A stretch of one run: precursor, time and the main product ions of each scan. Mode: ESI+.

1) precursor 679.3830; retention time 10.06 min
133.0864; 31 | 223.9032; 29 | 283.1680; 29 | 295.1802; 100 | 339.1638; 55 | 411.2160; 91 | 415.1890; 34 | 442.7168; 34 | 443.1517; 31 | 443.2374; 43 | 451.0019; 32 | 456.5104; 29 | 476.3500; 34 | 496.3095; 29 | 557.0140; 38 | 557.3007; 32 | 565.2532; 29 | 569.6456; 38 | 594.4363; 34 | 612.4319; 86 | 639.0432; 37 | 640.2868; 32

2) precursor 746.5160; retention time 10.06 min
133.0846; 9 | 221.1393; 3 | 227.2017; 100 | 228.2037; 12 | 228.2168; 4 | 265.1703; 2 | 359.2743; 2 | 360.2891; 3 | 729.4868; 9 | 729.5226; 4 | 730.4984; 2 | 746.5078; 5

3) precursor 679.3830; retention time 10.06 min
64.9835; 50 | 134.0953; 55 | 158.9050; 55 | 163.0369; 52 | 182.1141; 88 | 205.1626; 98 | 279.1781; 52 | 298.2303; 60 | 345.2478; 100 | 376.8708; 100 | 387.1438; 50 | 425.0627; 50 | 437.1578; 65 | 455.1419; 57 | 456.6810; 52 | 482.2741; 52 | 586.2581; 57 | 593.4161; 55 | 622.1708; 68 | 637.2666; 65 | 647.3205; 55 | 661.8292; 55

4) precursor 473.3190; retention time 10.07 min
108.9697; 27 | 135.1160; 53 | 135.1232; 75 | 158.0776; 27 | 178.9474; 25 | 195.1770; 31 | 227.2015; 100 | 298.7934; 32 | 313.1534; 27 | 329.1900; 50 | 345.1662; 36 | 350.1828; 47 | 351.1652; 90 | 352.1033; 25 | 384.2273; 26 | 385.2256; 48 | 391.2018; 70 | 392.2117; 71 | 395.2610; 25 | 432.3882; 26 | 450.2397; 27 | 455.2972; 33

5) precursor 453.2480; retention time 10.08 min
199.1549; 2 | 227.2035; 4 | 253.1581; 2 | 317.2179; 2 | 371.1632; 100 | 372.1636; 14 | 372.1794; 7

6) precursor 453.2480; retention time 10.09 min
371.1656; 100 | 372.1688; 11

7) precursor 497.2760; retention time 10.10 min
99.1212; 35 | 125.0993; 43 | 133.0955; 34 | 228.1448; 37 | 232.1604; 39 | 241.9843; 37 | 261.1386; 28 | 318.9688; 40 | 343.8007; 26 | 354.0216; 34 | 355.2177; 30 | 371.1516; 43 | 371.1746; 75 | 372.1610; 100 | 377.1984; 90 | 381.1990; 62 | 400.1938; 29 | 414.8003; 52 | 434.2973; 33 | 456.2520; 32 | 457.2586; 29 | 457.4475; 65

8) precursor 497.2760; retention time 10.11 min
133.0878; 90 | 177.1278; 25 | 183.1059; 28 | 185.0302; 42 | 203.0578; 29 | 213.0741; 34 | 214.0648; 25 | 229.1714; 29 | 233.0503; 28 | 252.1638; 28 | 257.1483; 29 | 329.1270; 33 | 334.1382; 29 | 340.1644; 27 | 345.2801; 30 | 371.1425; 35 | 371.1584; 100 | 371.2765; 27 | 377.1938; 29 | 400.1444; 35 | 461.2489; 33 | 462.3629; 75

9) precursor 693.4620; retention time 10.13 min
142.9783; 77 | 228.1171; 48 | 266.1762; 45 | 311.2350; 47 | 319.2388; 47 | 339.0428; 33 | 339.2001; 100 | 362.1744; 33 | 375.2434; 35 | 400.1958; 33 | 433.1144; 42 | 434.2501; 45 | 468.7535; 40 | 493.1602; 38 | 493.3593; 47 | 523.9510; 33 | 540.1753; 35 | 550.3693; 33 | 562.2805; 38 | 595.4689; 42 | 609.0959; 40 | 674.0010; 42

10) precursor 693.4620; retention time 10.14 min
121.1049; 23 | 130.0462; 20 | 181.9431; 23 | 227.2107; 45 | 273.1300; 29 | 275.1819; 27 | 336.2759; 23 | 354.7347; 100 | 419.4104; 22 | 429.2012; 21 | 451.2303; 21 | 480.2746; 35 | 489.1226; 21 | 523.2050; 27 | 547.9504; 23 | 568.1651; 23 | 612.2725; 21 | 613.1332; 24 | 651.9838; 21 | 662.4197; 27 | 675.3187; 34 | 675.5147; 29

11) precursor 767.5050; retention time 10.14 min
149.0997; 4 | 227.1848; 3 | 261.0973; 9 | 351.2082; 5 | 432.6734; 3 | 456.2418; 3 | 588.1610; 6 | 592.2703; 4 | 612.2657; 3 | 641.9532; 3 | 651.1043; 4 | 657.3299; 8 | 665.3637; 4 | 666.3624; 4 | 681.0063; 4 | 687.3708; 5 | 693.1446; 3 | 721.3703; 12 | 727.4734; 4 | 731.4210; 4 | 743.8757; 4 | 767.5007; 100

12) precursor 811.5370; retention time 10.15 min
313.1898; 5 | 347.1915; 5 | 395.8953; 14 | 456.1570; 7 | 495.2387; 6 | 540.2721; 5 | 565.2890; 9 | 573.2783; 5 | 625.7390; 5 | 681.1674; 5 | 682.7479; 10 | 693.3436; 5 | 723.1901; 5 | 726.0358; 5 | 730.1852; 7 | 748.4947; 6 | 771.2775; 8 | 776.8228; 5 | 794.4909; 6 | 803.2510; 5 | 809.4069; 7 | 811.5485; 100

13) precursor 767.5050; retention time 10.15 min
130.0383; 7 | 173.0435; 5 | 261.2307; 6 | 408.2163; 5 | 413.7356; 5 | 429.2592; 5 | 455.2103; 5 | 524.4788; 6 | 529.2118; 5 | 583.2501; 6 | 597.5004; 5 | 611.0482; 5 | 644.9279; 11 | 683.1279; 5 | 685.4550; 7 | 685.9411; 6 | 686.9691; 5 | 687.0663; 7 | 709.0737; 5 | 724.9821; 11 | 725.9927; 9 | 767.5017; 100

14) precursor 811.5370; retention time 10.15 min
126.0336; 7 | 143.0938; 6 | 187.1185; 6 | 227.0966; 10 | 308.0900; 12 | 321.1777; 10 | 449.0861; 6 | 517.1023; 8 | 599.2403; 24 | 638.3207; 8 | 642.2568; 9 | 654.9402; 6 | 656.3895; 7 | 660.6975; 6 | 665.3923; 7 | 683.7820; 6 | 730.9622; 9 | 731.2927; 10 | 731.3206; 7 | 753.3086; 7 | 794.4350; 9 | 811.5374; 100

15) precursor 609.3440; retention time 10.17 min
152.0747; 56 | 158.9854; 59 | 185.1640; 66 | 214.1600; 68 | 226.9585; 61 | 232.1212; 93 | 259.1361; 88 | 303.1630; 51 | 328.0046; 51 | 331.1695; 49 | 350.9674; 59 | 363.1957; 68 | 391.2361; 76 | 437.2325; 61 | 439.7071; 49 | 465.2434; 68 | 484.7940; 59 | 493.2936; 59 | 517.4199; 63 | 557.3148; 56 | 568.9821; 51 | 569.3898; 100

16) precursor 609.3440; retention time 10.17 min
119.0466; 49 | 207.0492; 42 | 209.0500; 40 | 211.1319; 42 | 271.1273; 47 | 271.1530; 45 | 364.7017; 49 | 371.1248; 60 | 371.2091; 58 | 374.3557; 60 | 387.3107; 73 | 395.7843; 62 | 405.2035; 100 | 437.2340; 85 | 463.1035; 44 | 469.2768; 73 | 481.2137; 47 | 484.2901; 45 | 520.3029; 47 | 529.3002; 71 | 581.4146; 53 | 591.4951; 85

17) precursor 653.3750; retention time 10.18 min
101.0976; 31 | 116.0331; 29 | 319.2399; 25 | 332.2588; 37 | 341.1007; 37 | 392.2857; 25 | 410.2883; 23 | 485.1372; 33 | 523.3151; 25 | 526.8781; 30 | 533.3615; 22 | 551.1354; 33 | 560.1790; 30 | 561.1650; 31 | 572.9579; 52 | 573.7124; 100 | 581.6465; 22 | 588.3761; 51 | 599.3947; 43 | 613.4092; 34 | 617.3433; 24 | 618.3567; 29

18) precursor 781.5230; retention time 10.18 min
277.1235; 4 | 432.2159; 4 | 448.1739; 5 | 450.2775; 6 | 463.2847; 4 | 566.9487; 10 | 576.2366; 5 | 581.2912; 4 | 607.0172; 5 | 648.8026; 6 | 662.2415; 11 | 748.3450; 5 | 781.5322; 100

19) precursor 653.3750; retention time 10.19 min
111.1187; 60 | 171.1232; 88 | 220.1433; 48 | 225.1062; 55 | 267.1895; 52 | 283.2594; 50 | 360.2741; 69 | 369.0937; 64 | 420.8820; 50 | 455.1764; 57 | 463.0067; 57 | 485.2095; 55 | 511.9975; 55 | 531.2652; 48 | 548.0640; 55 | 570.6798; 48 | 591.2386; 100 | 595.8712; 48 | 607.3641; 60 | 615.3914; 71 | 633.2557; 57 | 636.3017; 48

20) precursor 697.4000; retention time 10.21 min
189.1578; 22 | 267.2238; 23 | 294.0034; 27 | 348.1376; 28 | 391.0131; 21 | 413.0337; 50 | 459.2692; 24 | 467.1234; 33 | 467.1551; 25 | 467.1940; 22 | 468.2250; 26 | 469.2592; 23 | 486.1999; 30 | 516.3522; 38 | 539.3555; 24 | 539.6552; 37 | 556.7484; 23 | 583.8063; 22 | 619.1215; 22 | 647.3598; 37 | 653.1259; 34 | 697.3923; 100

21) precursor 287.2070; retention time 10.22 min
93.0701; 31 | 95.0847; 18 | 107.0873; 48 | 108.0864; 18 | 123.1190; 19 | 123.1244; 27 | 129.0726; 17 | 131.0901; 18 | 135.1217; 35 | 145.1023; 100 | 147.1220; 29 | 157.0983; 22 | 159.1178; 30 | 163.1517; 56 | 171.1178; 21 | 173.1326; 24 | 199.1479; 31 | 200.1551; 21 | 227.1825; 16 | 229.1658; 18 | 269.2180; 24 | 269.2314; 41

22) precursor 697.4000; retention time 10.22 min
113.0578; 31 | 139.1191; 74 | 189.1451; 31 | 225.1331; 37 | 300.8389; 29 | 355.2350; 100 | 371.0577; 31 | 450.7565; 35 | 452.2897; 40 | 475.1574; 40 | 485.4413; 35 | 486.7081; 32 | 493.9389; 69 | 522.3230; 31 | 538.6479; 29 | 586.1276; 65 | 614.7124; 66 | 639.4042; 32 | 639.4335; 100 | 642.3215; 37 | 646.3621; 32 | 678.3512; 90

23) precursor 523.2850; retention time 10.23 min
83.0910; 10 | 123.1188; 9 | 145.0812; 11 | 163.0774; 9 | 184.0756; 15 | 206.1215; 9 | 228.1801; 9 | 237.1306; 11 | 240.0463; 12 | 240.1414; 10 | 253.1291; 9 | 312.8382; 19 | 357.2061; 9 | 371.2940; 9 | 431.3096; 9 | 442.8138; 9 | 446.2641; 11 | 481.3323; 9 | 481.3494; 11 | 482.3398; 100 | 483.1840; 78 | 483.3903; 14

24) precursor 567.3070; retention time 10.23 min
105.0742; 56 | 107.0845; 52 | 130.0927; 33 | 165.0972; 34 | 175.1311; 33 | 182.1341; 98 | 261.1465; 46 | 279.1305; 77 | 301.9339; 43 | 306.1569; 34 | 318.9783; 52 | 344.2468; 44 | 371.0990; 100 | 421.2583; 41 | 442.2873; 34 | 463.9581; 39 | 467.2255; 61 | 481.1462; 41 | 485.2567; 41 | 506.3107; 36 | 514.3737; 79 | 550.9340; 100

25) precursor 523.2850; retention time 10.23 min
104.1096; 14 | 105.0704; 15 | 177.0566; 15 | 202.1179; 19 | 206.9721; 15 | 215.0402; 15 | 216.9236; 14 | 217.1964; 15 | 236.2444; 19 | 282.1704; 15 | 291.0681; 15 | 302.8112; 15 | 313.1931; 24 | 318.2162; 18 | 383.2154; 25 | 424.7989; 15 | 451.2000; 19 | 468.2417; 16 | 482.3388; 100 | 483.1769; 33 | 483.1981; 36 | 523.2839; 50

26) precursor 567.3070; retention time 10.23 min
176.0436; 35 | 265.0446; 58 | 270.1076; 35 | 301.0034; 41 | 301.1552; 69 | 327.2383; 35 | 345.0812; 30 | 350.9315; 31 | 355.9352; 32 | 369.8073; 34 | 371.1734; 30 | 419.6850; 63 | 428.2459; 42 | 429.3328; 31 | 431.0197; 73 | 447.2868; 38 | 450.3842; 31 | 473.3299; 100 | 484.8375; 31 | 503.3616; 46 | 508.2452; 34 | 532.1061; 37

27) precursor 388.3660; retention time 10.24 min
91.0545; 36 | 91.0618; 12 | 119.0947; 2 | 296.3330; 100 | 297.3179; 2 | 297.3397; 11

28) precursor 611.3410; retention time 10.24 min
195.1328; 30 | 268.9211; 54 | 302.8048; 43 | 315.1933; 34 | 338.1014; 29 | 381.2144; 61 | 383.1684; 29 | 383.2465; 61 | 418.0641; 34 | 447.3027; 30 | 457.2166; 36 | 468.2125; 41 | 469.2187; 76 | 485.2760; 51 | 518.2437; 34 | 526.1999; 31 | 533.2063; 40 | 553.2577; 37 | 569.4001; 54 | 570.3624; 34 | 576.8441; 100 | 584.1910; 49

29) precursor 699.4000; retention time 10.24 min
103.0726; 10 | 202.0513; 12 | 221.1385; 13 | 241.1411; 10 | 387.2273; 11 | 390.1140; 26 | 392.2560; 9 | 401.1668; 10 | 413.1277; 9 | 457.2408; 11 | 469.2012; 15 | 474.9350; 15 | 477.5574; 14 | 477.7835; 15 | 523.3087; 11 | 526.8357; 10 | 575.8256; 10 | 590.9664; 13 | 597.8585; 10 | 617.9664; 12 | 659.1427; 9 | 699.3912; 100

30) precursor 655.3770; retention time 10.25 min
272.9613; 46 | 318.1303; 34 | 337.2447; 46 | 530.1829; 44 | 532.9380; 100 | 541.6086; 44 | 554.7352; 37 | 573.2281; 34 | 593.3344; 47 | 594.2706; 31 | 613.3295; 34 | 618.3250; 53 | 641.1111; 34 | 642.9459; 42

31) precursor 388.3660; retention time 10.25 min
91.0553; 44 | 92.0598; 3 | 296.3311; 100 | 297.3362; 18 | 308.0657; 3 | 348.2188; 3

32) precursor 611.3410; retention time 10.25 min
115.1151; 41 | 132.0573; 49 | 215.0632; 45 | 321.2502; 100 | 347.0426; 47 | 350.2020; 59 | 372.1837; 49 | 385.1766; 55 | 397.2565; 45 | 409.2437; 41 | 419.3345; 47 | 427.2108; 49 | 429.1247; 41 | 438.1626; 41 | 438.2968; 61 | 447.9493; 47 | 467.2114; 41 | 469.2040; 49 | 513.2029; 45 | 525.0633; 47 | 571.3097; 51 | 578.3688; 65

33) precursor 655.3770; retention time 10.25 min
117.0877; 2 | 120.0441; 2 | 191.1413; 3 | 289.1063; 2 | 298.7917; 2 | 324.0616; 2 | 333.1892; 2 | 349.2188; 2 | 357.1335; 2 | 380.3853; 2 | 417.0720; 2 | 457.3428; 3 | 477.3465; 3 | 487.2847; 2 | 533.3559; 3 | 546.2802; 2 | 585.4315; 2 | 588.3112; 2 | 590.8245; 2 | 597.4126; 6 | 626.3599; 2 | 655.3851; 100

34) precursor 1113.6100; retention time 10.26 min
73.0637; 43 | 191.1420; 41 | 297.1679; 43 | 640.1996; 41 | 748.8336; 37 | 887.3198; 37 | 938.1342; 41 | 940.2673; 43 | 977.8256; 41 | 992.5609; 37 | 1028.0803; 41 | 1028.5649; 100 | 1031.0200; 43 | 1031.9102; 96 | 1049.9037; 88 | 1100.1124; 37 | 1102.9257; 53

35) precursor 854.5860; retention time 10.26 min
131.0794; 11 | 133.0892; 20 | 178.1152; 10 | 291.2343; 28 | 335.2695; 19 | 336.2511; 6 | 386.2000; 12 | 467.2097; 7 | 529.3436; 11 | 537.3687; 7 | 673.0275; 8 | 725.4472; 6 | 726.5820; 6 | 735.3221; 8 | 768.3947; 9 | 774.1614; 13 | 817.1759; 8 | 819.3766; 6 | 826.9849; 6 | 837.5656; 19 | 838.5853; 10 | 854.5792; 100

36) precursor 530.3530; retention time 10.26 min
89.0580; 47 | 121.0665; 64 | 133.0873; 32 | 139.0818; 31 | 175.1378; 39 | 191.1174; 66 | 267.1715; 29 | 291.2188; 31 | 292.2341; 27 | 301.0890; 54 | 303.2310; 27 | 305.7102; 39 | 321.1635; 39 | 326.1829; 29 | 366.1511; 100 | 367.1531; 34 | 367.2509; 31 | 371.1578; 74 | 372.1634; 46 | 411.2089; 34 | 417.1833; 35 | 512.8116; 35

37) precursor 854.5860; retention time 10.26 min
117.1022; 3 | 132.0832; 13 | 133.0861; 3 | 221.1396; 3 | 232.0575; 3 | 279.1498; 3 | 280.1691; 3 | 355.2321; 3 | 379.2846; 3 | 425.2768; 6 | 467.2078; 3 | 623.3195; 3 | 728.9405; 8 | 736.0046; 3 | 809.4073; 4 | 815.3661; 7 | 837.5279; 3 | 837.5767; 8 | 838.5613; 9 | 838.5836; 4 | 847.4866; 3 | 854.5967; 100

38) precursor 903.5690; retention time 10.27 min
89.0582; 2 | 482.8942; 2 | 610.2574; 2 | 644.8949; 8 | 712.8733; 2 | 733.6787; 2 | 808.4771; 2 | 819.3174; 2 | 822.1823; 2 | 822.4995; 2 | 852.6314; 4 | 856.4813; 2 | 886.3939; 2 | 887.4316; 2 | 895.5215; 2 | 899.1573; 3 | 903.5739; 100

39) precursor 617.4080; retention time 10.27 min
89.0560; 59 | 89.0625; 93 | 122.0627; 44 | 133.0846; 93 | 147.0735; 64 | 167.1059; 54 | 177.1094; 51 | 207.1411; 77 | 247.2064; 97 | 291.2297; 72 | 292.2384; 54 | 350.0296; 44 | 421.9233; 87 | 458.3004; 95 | 464.2611; 54 | 479.1858; 46 | 535.9573; 75 | 576.3568; 64 | 577.3298; 56 | 578.2623; 46 | 601.4310; 100 | 602.7130; 66

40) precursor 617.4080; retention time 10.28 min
89.0606; 74 | 121.0679; 38 | 133.0871; 58 | 138.0588; 20 | 163.1208; 39 | 195.0939; 37 | 235.1389; 31 | 247.2076; 34 | 247.2166; 31 | 273.2329; 39 | 275.1693; 25 | 291.2277; 27 | 291.2385; 100 | 299.1929; 26 | 423.1124; 19 | 426.8265; 18 | 462.2512; 29 | 477.2756; 20 | 491.0921; 22 | 501.2760; 22 | 544.3373; 19 | 557.5023; 18

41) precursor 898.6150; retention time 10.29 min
131.0711; 2 | 133.0672; 2 | 133.0811; 3 | 133.0906; 3 | 177.1128; 3 | 177.1185; 5 | 237.1577; 3 | 255.1621; 4 | 265.1669; 4 | 292.2504; 3 | 335.2624; 5 | 362.9493; 3 | 371.1592; 2 | 437.7597; 3 | 450.3948; 3 | 555.3859; 2 | 686.7125; 3 | 752.7993; 3 | 796.4207; 2 | 881.5872; 22 | 882.5604; 3 | 898.6158; 100

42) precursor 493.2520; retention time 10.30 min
71.0888; 41 | 96.9319; 90 | 121.0642; 45 | 125.0994; 57 | 135.1208; 40 | 145.0995; 41 | 173.0852; 100 | 191.1488; 98 | 219.0212; 72 | 241.0783; 48 | 265.1225; 47 | 285.0662; 47 | 292.0673; 48 | 299.0805; 43 | 303.2193; 78 | 377.2343; 40 | 411.1942; 41 | 437.3067; 72 | 441.7587; 43 | 452.2410; 53 | 452.2694; 79 | 463.2454; 41

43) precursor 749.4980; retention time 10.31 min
89.0611; 8 | 133.0892; 22 | 175.0971; 8 | 177.1100; 9 | 177.1186; 5 | 234.1876; 5 | 238.1503; 8 | 247.2118; 8 | 254.9964; 6 | 255.1571; 8 | 291.2267; 9 | 304.3004; 5 | 335.2269; 6 | 369.1149; 5 | 431.1358; 11 | 627.9679; 8 | 633.2774; 7 | 662.8318; 14 | 685.4658; 5 | 704.2778; 6 | 741.7447; 5 | 749.4933; 100

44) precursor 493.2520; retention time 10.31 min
118.0710; 55 | 133.0903; 32 | 191.1288; 41 | 197.1466; 34 | 235.1629; 41 | 249.0914; 38 | 250.0019; 32 | 254.1119; 37 | 299.0900; 31 | 309.1961; 100 | 357.1747; 31 | 365.1469; 68 | 391.3378; 44 | 406.1208; 31 | 421.2284; 48 | 449.2469; 69 | 452.1071; 38 | 453.0883; 35 | 463.3159; 45 | 464.2728; 76 | 471.7652; 62 | 493.2583; 78

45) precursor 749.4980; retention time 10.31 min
71.0878; 3 | 131.0741; 6 | 133.0852; 7 | 133.0934; 2 | 209.1280; 3 | 247.2122; 4 | 291.2350; 3 | 293.2380; 3 | 293.2515; 3 | 322.1822; 2 | 344.1498; 2 | 418.2657; 3 | 421.3304; 2 | 517.7201; 2 | 522.2048; 3 | 560.3125; 3 | 577.1245; 4 | 649.9817; 5 | 690.4882; 2 | 704.2955; 2 | 731.4585; 3 | 749.5079; 100

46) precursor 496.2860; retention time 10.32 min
125.0198; 34 | 125.0613; 25 | 135.0852; 64 | 166.1010; 70 | 196.1221; 44 | 210.1176; 25 | 247.1573; 76 | 272.1787; 33 | 311.2428; 30 | 335.1408; 45 | 367.6820; 100 | 368.2677; 50 | 371.1743; 64 | 373.2088; 36 | 374.7651; 41 | 396.4356; 74 | 409.3189; 26 | 410.0273; 29 | 414.2014; 29 | 417.2131; 34 | 455.2768; 26 | 455.3165; 28

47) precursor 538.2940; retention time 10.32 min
58.0396; 6 | 89.0596; 5 | 131.0739; 7 | 133.0889; 4 | 169.0419; 5 | 174.0321; 4 | 176.0384; 5 | 184.1711; 6 | 232.0938; 37 | 260.0544; 5 | 282.0535; 8 | 303.1475; 4 | 327.0087; 6 | 346.1658; 6 | 355.1803; 5 | 381.4005; 6 | 454.1230; 5 | 496.4606; 5 | 498.3237; 5 | 520.2882; 19 | 520.3119; 100 | 521.3076; 31

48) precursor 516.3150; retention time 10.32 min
112.0415; 7 | 154.0495; 28 | 205.1172; 6 | 210.1118; 100 | 210.1249; 18 | 211.1157; 7 | 231.9860; 8 | 253.2022; 6 | 258.1950; 5 | 283.2081; 8 | 301.2171; 9 | 301.2314; 5 | 330.1293; 5 | 337.2010; 5 | 471.7484; 6 | 472.2758; 11 | 480.3069; 7 | 480.3229; 10 | 482.3142; 7 | 493.7820; 6 | 497.3090; 6 | 498.3258; 37

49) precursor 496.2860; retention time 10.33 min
70.0672; 33 | 121.0634; 38 | 124.9402; 67 | 154.0497; 36 | 178.1108; 28 | 210.1069; 31 | 223.8768; 38 | 245.1045; 28 | 245.1680; 31 | 281.2468; 31 | 301.1829; 59 | 346.6979; 31 | 350.9322; 42 | 371.1682; 100 | 379.2282; 34 | 381.2324; 31 | 407.2025; 30 | 451.2330; 30 | 455.2615; 31 | 460.3553; 31 | 478.1743; 30 | 479.5259; 34

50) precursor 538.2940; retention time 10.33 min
127.1506; 10 | 133.0950; 6 | 194.1564; 13 | 232.0940; 46 | 232.1071; 34 | 233.0653; 7 | 233.0916; 14 | 335.2714; 7 | 372.1512; 6 | 405.2213; 12 | 408.2488; 5 | 432.7815; 8 | 437.2373; 6 | 496.8252; 7 | 497.3688; 9 | 498.3160; 6 | 498.3763; 7 | 516.2749; 6 | 517.2145; 6 | 520.3102; 100 | 521.3049; 33 | 521.3342; 5

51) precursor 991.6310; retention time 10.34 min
108.9665; 4 | 494.9999; 4 | 546.5911; 4 | 625.7534; 6 | 691.6756; 5 | 753.5620; 5 | 813.9307; 7 | 884.3043; 6 | 910.9777; 4 | 944.6746; 4 | 946.3019; 4 | 950.9779; 4 | 959.8167; 4 | 961.4708; 5 | 963.5498; 9 | 973.6075; 5 | 975.0670; 4 | 991.6169; 100

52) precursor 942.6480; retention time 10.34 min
131.0681; 4 | 133.0932; 6 | 175.1055; 8 | 177.1079; 8 | 177.1180; 5 | 286.1274; 5 | 309.1978; 5 | 317.2455; 5 | 485.2906; 8 | 487.2513; 9 | 488.2418; 18 | 593.2330; 4 | 616.9814; 5 | 624.0817; 11 | 662.3270; 4 | 789.5675; 4 | 833.7347; 5 | 856.6126; 5 | 870.9182; 17 | 902.4443; 5 | 925.6014; 11 | 942.6516; 100

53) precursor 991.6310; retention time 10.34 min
300.8933; 6 | 338.1722; 4 | 576.1674; 5 | 592.4907; 8 | 617.7798; 5 | 685.0460; 5 | 797.0145; 4 | 816.0673; 5 | 846.9220; 5 | 892.9245; 5 | 907.5453; 6 | 911.0024; 5 | 991.6301; 100

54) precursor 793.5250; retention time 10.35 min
134.0977; 5 | 147.0845; 8 | 225.1658; 5 | 292.2260; 8 | 413.6503; 7 | 428.7127; 5 | 437.2417; 5 | 519.8120; 5 | 533.1791; 12 | 549.1564; 6 | 595.3692; 5 | 644.7422; 8 | 673.7643; 6 | 695.5006; 6 | 707.3613; 5 | 715.9343; 5 | 725.2119; 6 | 726.1940; 5 | 752.9252; 6 | 757.3846; 8 | 793.5287; 100

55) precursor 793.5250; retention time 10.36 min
87.0517; 3 | 140.0701; 3 | 261.2231; 3 | 289.2630; 3 | 342.1436; 5 | 410.7306; 4 | 443.1971; 3 | 480.8558; 4 | 566.2891; 5 | 644.3694; 3 | 655.3466; 3 | 682.3954; 3 | 691.3572; 3 | 701.9163; 4 | 712.9715; 9 | 716.4388; 3 | 717.6140; 6 | 732.4747; 3 | 736.2702; 9 | 773.6708; 7 | 793.5301; 100

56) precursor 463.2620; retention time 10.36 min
91.0577; 51 | 139.9152; 29 | 142.0882; 61 | 184.8878; 35 | 190.0708; 100 | 192.0764; 32 | 202.1065; 58 | 203.0694; 36 | 204.1800; 32 | 214.0853; 29 | 260.9503; 28 | 265.8701; 40 | 280.0727; 31 | 351.1735; 32 | 352.1762; 36 | 363.0425; 35 | 372.2852; 35 | 385.2944; 62 | 419.0491; 35 | 422.2713; 29 | 423.1712; 46 | 428.2182; 39

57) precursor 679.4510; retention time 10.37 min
133.0963; 45 | 168.9592; 100 | 173.1337; 47 | 235.1479; 57 | 251.1904; 59 | 291.2278; 43 | 324.2521; 47 | 329.0998; 55 | 335.1249; 41 | 371.1635; 57 | 391.2072; 41 | 495.2554; 49 | 516.5004; 73 | 521.2921; 41 | 550.3137; 57 | 553.3176; 61 | 574.8032; 49 | 593.7404; 47 | 597.9580; 41 | 598.2088; 63 | 625.1887; 43 | 662.4114; 45

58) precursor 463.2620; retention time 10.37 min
101.0603; 21 | 111.0494; 61 | 133.1021; 22 | 134.0848; 23 | 141.0968; 23 | 177.1097; 25 | 191.1071; 26 | 193.0855; 28 | 250.1797; 22 | 259.1730; 69 | 292.1710; 37 | 301.1780; 38 | 303.0814; 30 | 337.1653; 25 | 351.1605; 23 | 377.2267; 29 | 382.1025; 40 | 391.2600; 22 | 405.2385; 27 | 423.1742; 55 | 423.2549; 45 | 463.2657; 100

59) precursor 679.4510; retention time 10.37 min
119.0720; 25 | 133.0887; 100 | 149.0987; 28 | 166.0960; 19 | 184.9154; 15 | 251.1688; 16 | 290.9648; 16 | 291.2383; 15 | 330.2453; 16 | 331.0369; 17 | 355.9652; 25 | 516.9655; 19 | 523.2850; 24 | 556.4008; 53 | 560.2412; 16 | 563.1180; 20 | 597.1020; 18 | 631.3126; 21 | 638.3243; 17 | 639.0159; 38 | 640.1599; 17 | 662.4683; 20

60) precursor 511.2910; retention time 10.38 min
59.0527; 53 | 89.0603; 33 | 129.0559; 28 | 181.0812; 32 | 191.0232; 28 | 253.1421; 28 | 278.1457; 28 | 281.1664; 43 | 312.1414; 31 | 313.1118; 28 | 314.2857; 39 | 336.9805; 29 | 389.1745; 56 | 390.9412; 31 | 403.3192; 35 | 413.2942; 26 | 440.2442; 26 | 465.3104; 39 | 468.4716; 28 | 495.3005; 32 | 503.8157; 64 | 511.2837; 100

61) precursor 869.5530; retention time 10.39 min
109.9911; 16 | 270.7954; 12 | 329.1438; 15 | 459.2188; 11 | 471.5584; 13 | 475.1969; 17 | 482.1948; 15 | 519.2709; 16 | 575.2390; 13 | 617.3843; 22 | 625.9877; 25 | 671.2988; 11 | 712.3101; 61 | 738.6221; 12 | 787.1909; 11 | 788.9964; 13 | 836.4257; 13 | 840.6242; 11 | 852.3734; 15 | 869.5444; 100

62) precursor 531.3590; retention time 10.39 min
135.1225; 53 | 136.0404; 44 | 165.0376; 49 | 171.0603; 47 | 229.1212; 51 | 250.9554; 86 | 263.2062; 84 | 273.2182; 47 | 275.2015; 58 | 285.0595; 51 | 320.9356; 56 | 328.1954; 86 | 351.1956; 53 | 364.0659; 77 | 367.0891; 49 | 379.2315; 49 | 472.1770; 51 | 491.1447; 63 | 491.3250; 100 | 513.3076; 98 | 515.0927; 77 | 517.3451; 65

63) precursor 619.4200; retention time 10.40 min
114.9647; 54 | 152.0772; 89 | 190.0635; 37 | 193.1200; 40 | 221.1978; 49 | 225.0560; 100 | 313.2276; 63 | 342.2685; 35 | 371.1717; 67 | 377.2235; 37 | 391.1302; 37 | 415.0637; 51 | 418.7197; 39 | 423.2530; 54 | 428.8867; 58 | 451.2182; 39 | 517.3886; 35 | 561.4936; 42 | 601.3575; 33 | 602.4843; 35 | 603.2504; 40 | 608.6025; 37

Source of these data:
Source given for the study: cover crops
Preparation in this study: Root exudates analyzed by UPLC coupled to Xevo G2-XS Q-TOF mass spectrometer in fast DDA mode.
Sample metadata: material: root exudate
Title: CoverCrop RootExudates LCMS/MS DDA
Keywords: cover crops
